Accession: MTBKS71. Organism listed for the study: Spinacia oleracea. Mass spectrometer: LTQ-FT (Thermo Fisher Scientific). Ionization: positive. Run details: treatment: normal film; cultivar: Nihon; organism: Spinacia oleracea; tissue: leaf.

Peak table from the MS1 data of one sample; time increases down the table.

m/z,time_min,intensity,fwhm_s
460.707,24.98,8.5e3,21
825.393,25.00,9.9e3,14
460.712,25.03,1.5e4,16
325.211,25.03,8.4e3,16
1132.390,25.06,2.3e4,18
394.900,25.06,1.9e4,22
262.055,25.06,1.7e4,6
539.634,25.06,7.6e3,8
236.184,25.08,2.9e4,35
552.873,25.08,2.7e4,8
1071.969,25.08,2.1e4,16
691.095,25.08,2.1e4,7
502.610,25.08,2.1e4,8
1062.240,25.08,1.9e4,13
394.913,25.08,1.8e4,18
460.729,25.08,1.7e4,13
394.911,25.08,1.6e4,10
425.290,25.08,1.6e4,10
309.998,25.08,1.2e4,39
523.135,25.08,1.2e4,10
614.279,25.11,2.9e4,11
262.056,25.11,2.9e4,8
789.783,25.11,2.7e4,13
552.853,25.11,2.3e4,13
872.219,25.11,2.3e4,8
425.272,25.11,2.3e4,15
347.076,25.11,2.2e4,7
348.415,25.11,2.0e4,8
425.277,25.11,1.8e4,19
394.891,25.11,1.8e4,13
502.594,25.11,1.6e4,16
425.266,25.11,1.5e4,13
308.001,25.11,1.4e4,43
368.574,25.11,1.4e4,15
368.566,25.11,1.4e4,8
1045.114,25.11,1.3e4,13
502.616,25.11,1.2e4,10
539.613,25.11,1.2e4,8
1045.265,25.11,1.1e4,7
130.779,25.11,1.1e4,8
541.281,25.11,1.1e4,30
327.692,25.11,9.0e3,19
269.796,25.11,8.7e3,15
327.700,25.11,8.5e3,23
1104.707,25.11,7.9e3,23
394.896,25.14,2.9e4,18
502.587,25.14,2.4e4,10
348.411,25.14,1.1e4,8
522.619,25.14,1.0e4,12
1332.520,25.14,8.0e3,10
394.905,25.17,2.9e4,13
502.605,25.17,2.6e4,16
425.281,25.17,2.6e4,13
460.722,25.17,2.4e4,15
1071.469,25.17,2.2e4,13
368.577,25.17,1.8e4,7
309.998,25.17,1.7e4,16
345.542,25.17,1.4e4,15
639.251,25.17,1.3e4,10
359.748,25.17,9.5e3,18
539.625,25.17,8.8e3,18
539.598,25.17,8.3e3,36
327.696,25.17,7.9e3,15
325.215,25.17,7.7e3,12
921.425,25.19,2.5e4,13
460.718,25.19,2.2e4,15
502.601,25.19,2.0e4,15
266.233,25.19,1.2e4,13
994.954,25.25,9.0e3,5
977.358,25.25,7.9e3,10
692.367,25.28,2.2e4,6
614.307,25.28,1.8e4,8
691.093,25.28,1.7e4,8
789.818,25.28,1.5e4,11
677.283,25.28,1.0e4,14
425.295,25.28,8.3e3,10
587.177,25.30,2.0e4,8
394.917,25.30,1.1e4,13
460.737,25.30,9.0e3,16
368.579,25.33,1.0e4,29
649.235,25.38,1.0e4,6
1105.544,25.38,7.6e3,6
614.267,25.40,1.9e4,6
394.890,25.40,1.3e4,8
469.354,25.46,1.6e4,38
236.184,25.49,2.3e4,44
451.164,25.54,2.2e4,8
691.049,25.54,2.0e4,8
692.366,25.54,1.3e4,8
614.264,25.57,1.9e4,10
552.839,25.57,1.7e4,8
502.584,25.57,1.3e4,15
425.266,25.57,1.3e4,18
394.888,25.57,1.3e4,18
772.362,25.57,1.1e4,6
610.213,25.57,1.0e4,49
695.294,25.60,1.8e4,11
339.648,25.60,9.8e3,6
616.291,25.62,8.7e3,15
614.275,25.65,2.1e4,19
552.852,25.65,1.8e4,13
789.776,25.65,1.8e4,18
502.592,25.65,1.4e4,19
921.400,25.65,1.3e4,18
266.233,25.68,8.2e3,23
1105.713,25.70,9.9e3,10
1133.505,25.73,2.6e4,16
691.058,25.73,2.3e4,16
394.894,25.73,1.3e4,16
425.271,25.73,1.2e4,26
308.001,25.73,1.0e4,8
368.569,25.73,8.3e3,26
763.283,25.76,1.3e4,8
614.264,25.76,1.0e4,10
771.402,25.78,1.7e4,9
253.557,25.78,1.5e4,6
1115.391,25.78,1.0e4,11
612.210,25.78,8.7e3,47
1147.484,25.81,2.9e4,11
1013.224,25.81,2.7e4,8
823.376,25.81,1.7e4,11
1063.972,25.81,9.1e3,8
249.206,25.81,9.0e3,15
541.282,25.84,1.7e4,47
394.904,25.84,1.5e4,23
460.721,25.84,1.4e4,23
368.577,25.84,1.0e4,18
572.265,25.86,2.6e4,8
552.863,25.86,1.9e4,23
772.405,25.86,1.1e4,8
266.233,25.86,8.5e3,14
1043.233,25.89,1.7e4,8
269.063,25.92,1.7e4,9
378.030,25.92,8.2e3,23
552.876,25.94,3.0e4,11
361.092,25.94,2.4e4,9
502.615,25.94,2.2e4,12
394.914,25.94,2.1e4,10
1078.476,25.94,2.1e4,12
425.291,25.94,2.0e4,10
460.732,25.94,2.0e4,12
368.586,25.94,1.6e4,9
614.320,25.94,1.6e4,14
381.036,25.94,1.4e4,45
345.550,25.94,1.2e4,7
308.001,25.94,1.2e4,15
537.144,25.94,1.0e4,9
327.692,25.94,9.4e3,20
325.223,25.94,7.8e3,7
1105.713,25.97,2.5e4,11
1382.124,25.97,2.4e4,14
502.608,25.97,2.4e4,28
921.434,25.97,2.4e4,18
394.909,25.97,2.2e4,12
460.725,25.97,2.0e4,12
425.286,25.97,2.0e4,12
179.041,25.97,1.7e4,9
179.043,25.97,1.5e4,9
368.581,25.97,1.5e4,12
1347.039,25.97,1.2e4,7
357.760,25.97,1.2e4,7
886.237,25.97,1.1e4,14
345.546,25.97,1.0e4,9
536.636,25.97,9.8e3,7
327.687,25.97,9.3e3,9
1107.991,25.97,8.8e3,13
541.616,25.97,8.1e3,7
269.787,25.97,7.8e3,31
325.219,25.97,7.7e3,11
223.491,25.97,7.7e3,12
1090.271,26.00,1.7e4,11
1349.815,26.00,9.0e3,7
1059.227,26.00,8.1e3,14
425.298,26.03,1.3e4,14
588.260,26.03,8.4e3,12
552.883,26.06,1.4e4,9
394.919,26.06,1.0e4,14
425.281,26.09,1.3e4,27
693.278,26.12,2.0e4,15
659.273,26.12,1.2e4,6
809.397,26.14,1.9e4,24
614.281,26.17,2.0e4,10
691.062,26.17,1.9e4,12
789.783,26.17,1.5e4,8
1105.679,26.17,1.2e4,8
425.275,26.17,1.1e4,12
460.711,26.17,9.0e3,8
249.206,26.17,8.1e3,17
236.184,26.20,2.5e4,30
616.291,26.20,2.3e4,7
691.074,26.20,2.1e4,30
308.001,26.23,1.3e4,29
394.900,26.25,1.1e4,14
407.720,26.28,8.6e3,7
236.184,26.31,2.5e4,34
551.353,26.31,1.3e4,28
394.917,26.31,1.1e4,34
850.365,26.34,2.9e4,9
381.036,26.34,1.1e4,24
249.206,26.34,9.0e3,29
